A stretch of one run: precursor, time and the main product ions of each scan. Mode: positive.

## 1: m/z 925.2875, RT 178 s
Mz:137.081 | height:68 / Mz:145.048 | height:64 / Mz:177.049 | height:59 / Mz:186.081 | height:57 / Mz:277.922 | height:64 / Mz:280.041 | height:59 / Mz:426.175 | height:59 / Mz:433.250 | height:75 / Mz:469.142 | height:147 / Mz:531.645 | height:91 / Mz:587.211 | height:76 / Mz:636.324 | height:70 / Mz:654.341 | height:59 / Mz:659.309 | height:67 / Mz:677.108 | height:67 / Mz:710.310 | height:57 / Mz:713.901 | height:59 / Mz:726.073 | height:58 / Mz:761.120 | height:73 / Mz:790.257 | height:58 / Mz:798.959 | height:62 / Mz:803.083 | height:56 / Mz:808.221 | height:68 / Mz:921.848 | height:58 / Mz:922.005 | height:999 / Mz:922.214 | height:59 / Mz:923.020 | height:236 / Mz:925.289 | height:86

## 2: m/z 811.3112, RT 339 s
Mz:98.063 | height:40 / Mz:100.948 | height:34 / Mz:162.048 | height:30 / Mz:246.090 | height:38 / Mz:286.071 | height:36 / Mz:350.933 | height:37 / Mz:377.222 | height:31 / Mz:387.088 | height:40 / Mz:409.164 | height:40 / Mz:424.778 | height:41 / Mz:425.136 | height:999 / Mz:426.140 | height:129 / Mz:426.197 | height:93 / Mz:427.139 | height:109 / Mz:488.130 | height:33 / Mz:526.316 | height:38 / Mz:537.852 | height:32 / Mz:551.104 | height:33 / Mz:566.209 | height:44 / Mz:576.911 | height:34 / Mz:628.014 | height:31 / Mz:808.491 | height:34

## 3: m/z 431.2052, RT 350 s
Mz:60.026 | height:106 / Mz:84.079 | height:95 / Mz:94.040 | height:91 / Mz:105.072 | height:97 / Mz:106.064 | height:97 / Mz:107.055 | height:141 / Mz:119.087 | height:106 / Mz:121.107 | height:100 / Mz:122.137 | height:113 / Mz:123.077 | height:91 / Mz:129.054 | height:102 / Mz:133.065 | height:999 / Mz:134.069 | height:174 / Mz:135.085 | height:102 / Mz:151.079 | height:93 / Mz:214.925 | height:91 / Mz:215.150 | height:106 / Mz:220.088 | height:100 / Mz:236.906 | height:107 / Mz:244.975 | height:91 / Mz:269.048 | height:95 / Mz:280.135 | height:111 / Mz:297.141 | height:164 / Mz:299.155 | height:98 / Mz:316.109 | height:98 / Mz:316.951 | height:118 / Mz:334.958 | height:120 / Mz:404.128 | height:109

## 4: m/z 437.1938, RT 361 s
Mz:81.082 | height:69 / Mz:102.086 | height:78 / Mz:119.086 | height:86 / Mz:120.091 | height:79 / Mz:134.019 | height:58 / Mz:134.058 | height:62 / Mz:135.001 | height:72 / Mz:135.080 | height:62 / Mz:155.075 | height:62 / Mz:184.072 | height:62 / Mz:203.108 | height:63 / Mz:210.962 | height:79 / Mz:228.086 | height:61 / Mz:229.008 | height:65 / Mz:245.133 | height:68 / Mz:264.974 | height:69 / Mz:273.924 | height:79 / Mz:276.873 | height:72 / Mz:296.996 | height:86 / Mz:297.891 | height:69 / Mz:303.122 | height:114 / Mz:310.125 | height:78 / Mz:333.239 | height:58 / Mz:354.135 | height:58 / Mz:379.232 | height:59 / Mz:396.028 | height:73 / Mz:415.127 | height:63 / Mz:437.194 | height:999

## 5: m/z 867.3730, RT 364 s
Mz:135.004 | height:48 / Mz:201.077 | height:54 / Mz:226.115 | height:48 / Mz:244.057 | height:42 / Mz:251.098 | height:48 / Mz:284.855 | height:63 / Mz:300.122 | height:45 / Mz:329.913 | height:39 / Mz:333.239 | height:44 / Mz:341.120 | height:38 / Mz:357.198 | height:47 / Mz:398.295 | height:39 / Mz:410.181 | height:44 / Mz:437.198 | height:205 / Mz:438.193 | height:52 / Mz:438.296 | height:48 / Mz:452.950 | height:40 / Mz:453.169 | height:999 / Mz:453.252 | height:45 / Mz:453.788 | height:45 / Mz:454.172 | height:379 / Mz:455.168 | height:240 / Mz:457.177 | height:40 / Mz:457.768 | height:39 / Mz:466.031 | height:44 / Mz:499.411 | height:48 / Mz:602.904 | height:42 / Mz:642.841 | height:48

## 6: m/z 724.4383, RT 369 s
Mz:104.005 | height:108 / Mz:128.040 | height:106 / Mz:147.062 | height:99 / Mz:245.267 | height:119 / Mz:280.990 | height:157 / Mz:305.918 | height:119 / Mz:311.096 | height:141 / Mz:312.156 | height:97 / Mz:313.328 | height:232 / Mz:361.706 | height:135 / Mz:413.201 | height:119 / Mz:437.194 | height:999 / Mz:438.194 | height:484 / Mz:439.200 | height:126 / Mz:439.229 | height:133 / Mz:440.214 | height:166 / Mz:455.161 | height:106 / Mz:455.755 | height:119 / Mz:458.956 | height:117 / Mz:477.242 | height:122 / Mz:484.784 | height:106 / Mz:523.051 | height:102 / Mz:542.509 | height:99 / Mz:551.953 | height:110 / Mz:586.986 | height:148 / Mz:617.127 | height:108 / Mz:647.258 | height:108 / Mz:659.024 | height:99

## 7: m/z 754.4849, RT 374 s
Mz:135.005 | height:111 / Mz:183.783 | height:69 / Mz:186.070 | height:98 / Mz:314.189 | height:92 / Mz:325.095 | height:77 / Mz:340.298 | height:69 / Mz:384.994 | height:85 / Mz:390.066 | height:71 / Mz:398.890 | height:113 / Mz:429.782 | height:110 / Mz:437.196 | height:999 / Mz:437.255 | height:232 / Mz:438.192 | height:309 / Mz:438.271 | height:127 / Mz:439.421 | height:76 / Mz:453.927 | height:74 / Mz:467.990 | height:69 / Mz:485.152 | height:76 / Mz:512.817 | height:79 / Mz:524.242 | height:81 / Mz:537.183 | height:81 / Mz:576.801 | height:69 / Mz:595.081 | height:76 / Mz:597.853 | height:89 / Mz:612.966 | height:69 / Mz:672.013 | height:82 / Mz:727.317 | height:87 / Mz:750.138 | height:77

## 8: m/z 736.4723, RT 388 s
Mz:135.002 | height:67 / Mz:135.075 | height:60 / Mz:177.055 | height:65 / Mz:184.075 | height:113 / Mz:215.082 | height:56 / Mz:258.283 | height:56 / Mz:282.171 | height:71 / Mz:313.291 | height:52 / Mz:316.812 | height:64 / Mz:322.267 | height:108 / Mz:334.943 | height:53 / Mz:348.372 | height:64 / Mz:358.152 | height:76 / Mz:384.222 | height:56 / Mz:421.012 | height:68 / Mz:437.192 | height:999 / Mz:438.197 | height:198 / Mz:439.201 | height:78 / Mz:439.254 | height:59 / Mz:449.196 | height:64 / Mz:451.292 | height:64 / Mz:458.840 | height:56 / Mz:476.126 | height:69 / Mz:491.679 | height:56 / Mz:522.927 | height:62 / Mz:608.441 | height:58 / Mz:661.143 | height:59 / Mz:703.245 | height:57

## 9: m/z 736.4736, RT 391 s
Mz:90.043 | height:64 / Mz:125.030 | height:58 / Mz:169.131 | height:56 / Mz:176.064 | height:83 / Mz:184.074 | height:198 / Mz:184.101 | height:79 / Mz:185.079 | height:64 / Mz:224.108 | height:59 / Mz:282.288 | height:78 / Mz:302.952 | height:63 / Mz:322.267 | height:130 / Mz:323.274 | height:64 / Mz:368.363 | height:61 / Mz:377.959 | height:55 / Mz:433.975 | height:55 / Mz:437.195 | height:999 / Mz:438.196 | height:219 / Mz:439.197 | height:97 / Mz:447.794 | height:67 / Mz:484.246 | height:69 / Mz:506.128 | height:60 / Mz:554.146 | height:56 / Mz:580.234 | height:59 / Mz:598.125 | height:66 / Mz:618.263 | height:62 / Mz:633.230 | height:58 / Mz:642.175 | height:60 / Mz:699.077 | height:61

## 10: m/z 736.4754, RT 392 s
Mz:86.094 | height:88 / Mz:132.983 | height:92 / Mz:140.069 | height:78 / Mz:170.047 | height:99 / Mz:184.071 | height:227 / Mz:230.965 | height:89 / Mz:255.073 | height:81 / Mz:308.224 | height:81 / Mz:322.270 | height:193 / Mz:324.139 | height:105 / Mz:335.959 | height:97 / Mz:337.031 | height:76 / Mz:369.268 | height:107 / Mz:383.012 | height:81 / Mz:395.333 | height:96 / Mz:418.431 | height:83 / Mz:437.193 | height:999 / Mz:438.201 | height:321 / Mz:439.198 | height:165 / Mz:483.247 | height:78 / Mz:499.238 | height:84 / Mz:542.366 | height:96 / Mz:544.780 | height:91 / Mz:557.159 | height:76 / Mz:575.074 | height:91 / Mz:591.517 | height:177 / Mz:595.876 | height:84 / Mz:619.213 | height:97

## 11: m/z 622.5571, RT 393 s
Mz:90.978 | height:134 / Mz:121.107 | height:143 / Mz:135.006 | height:136 / Mz:149.130 | height:125 / Mz:165.163 | height:112 / Mz:167.074 | height:105 / Mz:174.068 | height:156 / Mz:231.104 | height:110 / Mz:275.041 | height:105 / Mz:307.160 | height:136 / Mz:313.245 | height:118 / Mz:322.273 | height:999 / Mz:322.381 | height:107 / Mz:323.276 | height:411 / Mz:339.290 | height:112 / Mz:383.117 | height:130 / Mz:406.954 | height:139 / Mz:425.007 | height:141 / Mz:434.224 | height:110 / Mz:444.197 | height:110 / Mz:458.798 | height:136 / Mz:477.981 | height:121 / Mz:508.353 | height:112 / Mz:552.430 | height:150 / Mz:553.136 | height:125 / Mz:565.164 | height:145 / Mz:580.258 | height:114 / Mz:588.181 | height:127

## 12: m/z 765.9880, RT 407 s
Mz:104.107 | height:491 / Mz:104.123 | height:109 / Mz:105.113 | height:81 / Mz:125.981 | height:96 / Mz:184.075 | height:156 / Mz:264.867 | height:79 / Mz:279.223 | height:108 / Mz:300.104 | height:68 / Mz:343.156 | height:76 / Mz:459.253 | height:249 / Mz:460.249 | height:103 / Mz:486.286 | height:81 / Mz:496.327 | height:113 / Mz:515.300 | height:69 / Mz:518.322 | height:999 / Mz:519.327 | height:415 / Mz:522.359 | height:98 / Mz:536.289 | height:72 / Mz:545.323 | height:67 / Mz:547.097 | height:69 / Mz:627.517 | height:106 / Mz:628.258 | height:72 / Mz:630.357 | height:89 / Mz:641.183 | height:81 / Mz:651.163 | height:88 / Mz:651.198 | height:72 / Mz:763.020 | height:68 / Mz:763.467 | height:85

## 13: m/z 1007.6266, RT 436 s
Mz:72.094 | height:105 / Mz:182.038 | height:91 / Mz:184.074 | height:107 / Mz:186.018 | height:91 / Mz:284.865 | height:94 / Mz:299.127 | height:111 / Mz:321.229 | height:93 / Mz:341.304 | height:999 / Mz:341.348 | height:207 / Mz:342.255 | height:107 / Mz:342.305 | height:223 / Mz:381.154 | height:102 / Mz:480.304 | height:113 / Mz:482.325 | height:896 / Mz:483.332 | height:114 / Mz:484.259 | height:94 / Mz:504.313 | height:105 / Mz:524.371 | height:131 / Mz:526.285 | height:164 / Mz:546.349 | height:93 / Mz:552.855 | height:104 / Mz:587.260 | height:114 / Mz:589.903 | height:93 / Mz:593.260 | height:118 / Mz:696.089 | height:104 / Mz:736.201 | height:94 / Mz:820.210 | height:114 / Mz:865.328 | height:100

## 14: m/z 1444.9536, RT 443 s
Mz:104.106 | height:57 / Mz:237.858 | height:53 / Mz:341.313 | height:92 / Mz:421.271 | height:46 / Mz:461.292 | height:60 / Mz:464.320 | height:126 / Mz:474.951 | height:45 / Mz:482.095 | height:43 / Mz:482.324 | height:999 / Mz:483.334 | height:177 / Mz:484.328 | height:163 / Mz:485.247 | height:44 / Mz:485.322 | height:45 / Mz:489.421 | height:45 / Mz:505.330 | height:55 / Mz:524.371 | height:67 / Mz:525.357 | height:62 / Mz:528.209 | height:48 / Mz:531.302 | height:62 / Mz:546.363 | height:103 / Mz:547.353 | height:75 / Mz:605.297 | height:62 / Mz:709.955 | height:51 / Mz:963.637 | height:170 / Mz:963.864 | height:49 / Mz:964.642 | height:141 / Mz:965.648 | height:92 / Mz:1079.607 | height:45

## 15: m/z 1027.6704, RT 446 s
Mz:104.109 | height:127 / Mz:157.077 | height:65 / Mz:172.122 | height:62 / Mz:386.849 | height:52 / Mz:397.981 | height:62 / Mz:449.388 | height:61 / Mz:487.280 | height:157 / Mz:487.366 | height:55 / Mz:492.743 | height:48 / Mz:523.405 | height:54 / Mz:524.373 | height:48 / Mz:526.366 | height:65 / Mz:540.589 | height:51 / Mz:542.282 | height:54 / Mz:544.149 | height:65 / Mz:544.321 | height:47 / Mz:545.342 | height:49 / Mz:546.352 | height:999 / Mz:547.353 | height:477 / Mz:548.366 | height:89 / Mz:549.830 | height:52 / Mz:562.337 | height:76 / Mz:584.941 | height:51 / Mz:585.037 | height:52 / Mz:644.394 | height:59 / Mz:670.345 | height:47 / Mz:809.610 | height:80 / Mz:878.623 | height:48

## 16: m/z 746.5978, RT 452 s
Mz:89.061 | height:71 / Mz:95.045 | height:53 / Mz:110.105 | height:55 / Mz:123.119 | height:68 / Mz:130.067 | height:54 / Mz:133.082 | height:55 / Mz:178.114 | height:56 / Mz:183.139 | height:49 / Mz:184.075 | height:999 / Mz:185.073 | height:109 / Mz:186.081 | height:67 / Mz:194.998 | height:62 / Mz:221.171 | height:55 / Mz:262.176 | height:55 / Mz:273.217 | height:62 / Mz:305.132 | height:57 / Mz:487.308 | height:62 / Mz:490.983 | height:50 / Mz:492.905 | height:57 / Mz:497.905 | height:60 / Mz:546.339 | height:56 / Mz:575.493 | height:53 / Mz:577.518 | height:58 / Mz:603.532 | height:201 / Mz:604.532 | height:111 / Mz:605.165 | height:53 / Mz:605.551 | height:68 / Mz:744.541 | height:65

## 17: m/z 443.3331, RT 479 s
Mz:98.983 | height:106 / Mz:113.095 | height:94 / Mz:115.102 | height:81 / Mz:148.156 | height:77 / Mz:151.010 | height:108 / Mz:163.019 | height:72 / Mz:176.062 | height:63 / Mz:177.055 | height:68 / Mz:184.075 | height:96 / Mz:211.061 | height:72 / Mz:241.104 | height:55 / Mz:261.131 | height:75 / Mz:267.907 | height:56 / Mz:271.177 | height:59 / Mz:279.214 | height:53 / Mz:302.154 | height:69 / Mz:320.805 | height:66 / Mz:328.268 | height:56 / Mz:339.253 | height:74 / Mz:342.156 | height:66 / Mz:350.241 | height:72 / Mz:401.363 | height:55 / Mz:426.327 | height:84 / Mz:440.509 | height:57 / Mz:441.240 | height:52 / Mz:441.334 | height:77 / Mz:441.403 | height:66 / Mz:443.335 | height:999

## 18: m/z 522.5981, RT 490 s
Mz:105.074 | height:106 / Mz:149.106 | height:128 / Mz:153.059 | height:84 / Mz:175.042 | height:128 / Mz:176.077 | height:126 / Mz:184.075 | height:232 / Mz:188.109 | height:118 / Mz:198.968 | height:120 / Mz:229.165 | height:112 / Mz:249.079 | height:108 / Mz:265.071 | height:120 / Mz:268.268 | height:98 / Mz:270.310 | height:102 / Mz:282.324 | height:84 / Mz:288.095 | height:96 / Mz:313.280 | height:110 / Mz:338.978 | height:124 / Mz:339.165 | height:88 / Mz:340.033 | height:102 / Mz:356.323 | height:88 / Mz:381.212 | height:124 / Mz:395.269 | height:128 / Mz:438.534 | height:100 / Mz:445.370 | height:141 / Mz:461.266 | height:149 / Mz:478.341 | height:108 / Mz:506.042 | height:114 / Mz:522.594 | height:999

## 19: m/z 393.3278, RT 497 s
Mz:50.040 | height:102 / Mz:89.059 | height:168 / Mz:122.098 | height:102 / Mz:124.091 | height:153 / Mz:130.117 | height:143 / Mz:149.018 | height:124 / Mz:161.100 | height:139 / Mz:171.112 | height:131 / Mz:173.994 | height:95 / Mz:174.107 | height:95 / Mz:181.942 | height:153 / Mz:182.084 | height:107 / Mz:182.110 | height:107 / Mz:183.088 | height:134 / Mz:184.073 | height:109 / Mz:199.030 | height:85 / Mz:203.111 | height:136 / Mz:213.113 | height:73 / Mz:220.134 | height:107 / Mz:235.195 | height:87 / Mz:271.315 | height:87 / Mz:273.132 | height:73 / Mz:293.212 | height:160 / Mz:322.305 | height:129 / Mz:325.339 | height:163 / Mz:334.804 | height:109 / Mz:391.304 | height:163 / Mz:393.325 | height:999

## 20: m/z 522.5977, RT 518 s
Mz:104.108 | height:104 / Mz:167.051 | height:63 / Mz:184.070 | height:74 / Mz:184.093 | height:98 / Mz:185.076 | height:60 / Mz:203.108 | height:78 / Mz:208.168 | height:73 / Mz:233.272 | height:64 / Mz:242.965 | height:65 / Mz:265.271 | height:56 / Mz:270.323 | height:57 / Mz:334.230 | height:68 / Mz:339.084 | height:61 / Mz:346.338 | height:83 / Mz:347.989 | height:63 / Mz:369.340 | height:55 / Mz:370.698 | height:67 / Mz:383.105 | height:57 / Mz:383.352 | height:198 / Mz:384.355 | height:64 / Mz:392.255 | height:60 / Mz:396.871 | height:83 / Mz:436.197 | height:77 / Mz:443.200 | height:82 / Mz:488.247 | height:91 / Mz:499.908 | height:78 / Mz:506.744 | height:69 / Mz:522.597 | height:999

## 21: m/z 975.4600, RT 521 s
Mz:118.096 | height:57 / Mz:335.153 | height:66 / Mz:335.222 | height:86 / Mz:337.138 | height:56 / Mz:337.248 | height:58 / Mz:338.211 | height:81 / Mz:339.285 | height:68 / Mz:341.160 | height:56 / Mz:342.305 | height:118 / Mz:444.163 | height:59 / Mz:540.404 | height:58 / Mz:581.249 | height:98 / Mz:582.237 | height:57 / Mz:583.235 | height:57 / Mz:636.034 | height:66 / Mz:637.305 | height:999 / Mz:638.311 | height:387 / Mz:639.308 | height:59 / Mz:640.318 | height:55 / Mz:654.331 | height:236 / Mz:655.327 | height:226 / Mz:659.290 | height:975 / Mz:660.290 | height:371 / Mz:661.288 | height:91 / Mz:678.332 | height:56 / Mz:698.877 | height:58 / Mz:699.134 | height:55 / Mz:971.632 | height:59

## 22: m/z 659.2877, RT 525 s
Mz:100.073 | height:40 / Mz:105.076 | height:48 / Mz:122.104 | height:50 / Mz:138.056 | height:38 / Mz:155.099 | height:42 / Mz:184.070 | height:50 / Mz:264.269 | height:40 / Mz:277.171 | height:38 / Mz:293.080 | height:46 / Mz:299.265 | height:43 / Mz:337.026 | height:38 / Mz:354.262 | height:38 / Mz:393.083 | height:38 / Mz:395.093 | height:55 / Mz:397.357 | height:47 / Mz:399.374 | height:39 / Mz:525.189 | height:39 / Mz:526.187 | height:143 / Mz:569.629 | height:47 / Mz:582.245 | height:66 / Mz:583.248 | height:122 / Mz:583.322 | height:45 / Mz:584.248 | height:117 / Mz:607.412 | height:46 / Mz:638.306 | height:51 / Mz:639.305 | height:39 / Mz:640.464 | height:43 / Mz:659.286 | height:999

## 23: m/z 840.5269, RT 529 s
Mz:137.095 | height:57 / Mz:146.986 | height:62 / Mz:158.921 | height:52 / Mz:184.074 | height:999 / Mz:185.074 | height:139 / Mz:216.104 | height:57 / Mz:229.123 | height:58 / Mz:519.393 | height:58 / Mz:577.517 | height:66 / Mz:653.611 | height:63 / Mz:654.616 | height:70 / Mz:655.494 | height:100 / Mz:685.438 | height:49 / Mz:691.347 | height:52 / Mz:698.610 | height:55 / Mz:699.503 | height:49 / Mz:723.500 | height:70 / Mz:726.498 | height:49 / Mz:778.618 | height:54 / Mz:779.479 | height:83 / Mz:779.610 | height:58 / Mz:782.567 | height:122 / Mz:783.577 | height:124 / Mz:836.576 | height:67 / Mz:838.551 | height:71 / Mz:838.612 | height:68 / Mz:838.681 | height:58 / Mz:840.533 | height:51

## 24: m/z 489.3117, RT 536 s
Mz:87.043 | height:82 / Mz:101.070 | height:71 / Mz:130.142 | height:86 / Mz:135.098 | height:61 / Mz:136.121 | height:97 / Mz:140.076 | height:71 / Mz:140.163 | height:56 / Mz:175.087 | height:52 / Mz:177.041 | height:58 / Mz:177.121 | height:55 / Mz:181.090 | height:59 / Mz:181.122 | height:66 / Mz:184.072 | height:104 / Mz:192.058 | height:140 / Mz:199.044 | height:55 / Mz:201.048 | height:60 / Mz:210.048 | height:69 / Mz:215.082 | height:70 / Mz:219.156 | height:62 / Mz:328.275 | height:55 / Mz:335.270 | height:58 / Mz:339.348 | height:56 / Mz:347.118 | height:52 / Mz:419.260 | height:49 / Mz:429.180 | height:65 / Mz:443.375 | height:64 / Mz:487.251 | height:80 / Mz:489.313 | height:999

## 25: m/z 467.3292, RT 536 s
Mz:86.100 | height:218 / Mz:89.057 | height:181 / Mz:107.088 | height:153 / Mz:125.076 | height:194 / Mz:137.071 | height:198 / Mz:153.968 | height:222 / Mz:183.062 | height:170 / Mz:185.054 | height:157 / Mz:199.053 | height:999 / Mz:200.052 | height:205 / Mz:201.034 | height:184 / Mz:238.211 | height:184 / Mz:239.160 | height:150 / Mz:261.111 | height:160 / Mz:262.871 | height:157 / Mz:324.264 | height:153 / Mz:369.342 | height:160 / Mz:386.774 | height:174 / Mz:388.383 | height:177 / Mz:406.184 | height:147 / Mz:412.421 | height:194 / Mz:421.326 | height:198 / Mz:422.325 | height:160 / Mz:425.174 | height:147 / Mz:431.390 | height:188 / Mz:449.314 | height:194 / Mz:449.436 | height:153 / Mz:452.403 | height:205

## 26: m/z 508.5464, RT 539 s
Mz:106.073 | height:50 / Mz:107.085 | height:51 / Mz:109.110 | height:66 / Mz:122.095 | height:53 / Mz:124.084 | height:90 / Mz:125.080 | height:106 / Mz:126.066 | height:54 / Mz:184.077 | height:100 / Mz:194.072 | height:64 / Mz:240.274 | height:53 / Mz:254.280 | height:53 / Mz:256.262 | height:88 / Mz:257.265 | height:49 / Mz:270.314 | height:52 / Mz:276.268 | height:51 / Mz:281.153 | height:50 / Mz:282.328 | height:58 / Mz:283.177 | height:56 / Mz:284.296 | height:173 / Mz:297.289 | height:52 / Mz:352.346 | height:54 / Mz:364.288 | height:49 / Mz:366.374 | height:49 / Mz:370.338 | height:50 / Mz:413.658 | height:60 / Mz:448.185 | height:60 / Mz:493.263 | height:54 / Mz:508.545 | height:999

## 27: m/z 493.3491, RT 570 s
Mz:95.009 | height:970 / Mz:123.112 | height:632 / Mz:151.152 | height:999 / Mz:166.951 | height:544 / Mz:167.041 | height:838 / Mz:171.088 | height:867 / Mz:174.152 | height:705 / Mz:207.065 | height:823 / Mz:210.181 | height:676 / Mz:220.129 | height:793 / Mz:241.832 | height:588 / Mz:242.278 | height:838 / Mz:251.041 | height:838 / Mz:266.108 | height:691 / Mz:270.317 | height:544 / Mz:274.928 | height:646 / Mz:303.291 | height:911 / Mz:314.270 | height:881 / Mz:359.810 | height:808 / Mz:363.170 | height:632 / Mz:406.272 | height:573 / Mz:433.345 | height:646 / Mz:436.255 | height:764 / Mz:441.795 | height:617 / Mz:450.359 | height:720 / Mz:479.415 | height:779 / Mz:491.323 | height:632 / Mz:493.350 | height:750

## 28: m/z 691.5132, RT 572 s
Mz:86.092 | height:90 / Mz:95.086 | height:98 / Mz:184.072 | height:84 / Mz:198.148 | height:132 / Mz:213.105 | height:92 / Mz:227.141 | height:111 / Mz:227.201 | height:83 / Mz:271.184 | height:106 / Mz:281.174 | height:86 / Mz:293.213 | height:84 / Mz:294.235 | height:90 / Mz:348.287 | height:87 / Mz:353.229 | height:200 / Mz:355.233 | height:104 / Mz:417.370 | height:84 / Mz:439.355 | height:86 / Mz:509.968 | height:95 / Mz:525.383 | height:86 / Mz:526.557 | height:97 / Mz:536.521 | height:87 / Mz:537.354 | height:84 / Mz:551.504 | height:103 / Mz:552.512 | height:86 / Mz:647.325 | height:86 / Mz:684.456 | height:89 / Mz:688.488 | height:131 / Mz:689.495 | height:156 / Mz:691.510 | height:999

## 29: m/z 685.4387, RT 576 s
Mz:95.084 | height:154 / Mz:123.119 | height:138 / Mz:155.112 | height:140 / Mz:163.117 | height:134 / Mz:171.107 | height:131 / Mz:189.117 | height:174 / Mz:227.128 | height:159 / Mz:277.214 | height:136 / Mz:328.672 | height:140 / Mz:339.291 | height:231 / Mz:340.296 | height:227 / Mz:341.355 | height:152 / Mz:351.252 | height:145 / Mz:375.241 | height:134 / Mz:390.196 | height:134 / Mz:445.256 | height:143 / Mz:449.289 | height:134 / Mz:493.387 | height:179 / Mz:519.375 | height:138 / Mz:533.414 | height:279 / Mz:547.356 | height:163 / Mz:552.341 | height:143 / Mz:553.339 | height:138 / Mz:598.373 | height:163 / Mz:601.402 | height:199 / Mz:615.522 | height:134 / Mz:682.570 | height:161 / Mz:685.436 | height:999

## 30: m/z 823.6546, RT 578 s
Mz:146.984 | height:102 / Mz:184.074 | height:999 / Mz:185.081 | height:253 / Mz:307.084 | height:99 / Mz:326.808 | height:95 / Mz:387.049 | height:96 / Mz:423.325 | height:945 / Mz:423.379 | height:95 / Mz:424.332 | height:491 / Mz:425.333 | height:169 / Mz:437.482 | height:105 / Mz:441.331 | height:305 / Mz:510.405 | height:93 / Mz:599.478 | height:95 / Mz:639.501 | height:532 / Mz:640.494 | height:238 / Mz:641.511 | height:101 / Mz:642.530 | height:343 / Mz:750.498 | height:108 / Mz:761.539 | height:177 / Mz:762.552 | height:139 / Mz:763.482 | height:164 / Mz:763.551 | height:146 / Mz:764.494 | height:139 / Mz:765.501 | height:107 / Mz:819.550 | height:131 / Mz:820.605 | height:292 / Mz:821.566 | height:324

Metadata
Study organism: Homo sapiens
Mass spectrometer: maXis
Preparation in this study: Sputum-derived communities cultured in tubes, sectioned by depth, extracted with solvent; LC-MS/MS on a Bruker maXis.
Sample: treatment: tobramycin; material: sputum culture section
Title: 3D WinCF Tubes
MassIVE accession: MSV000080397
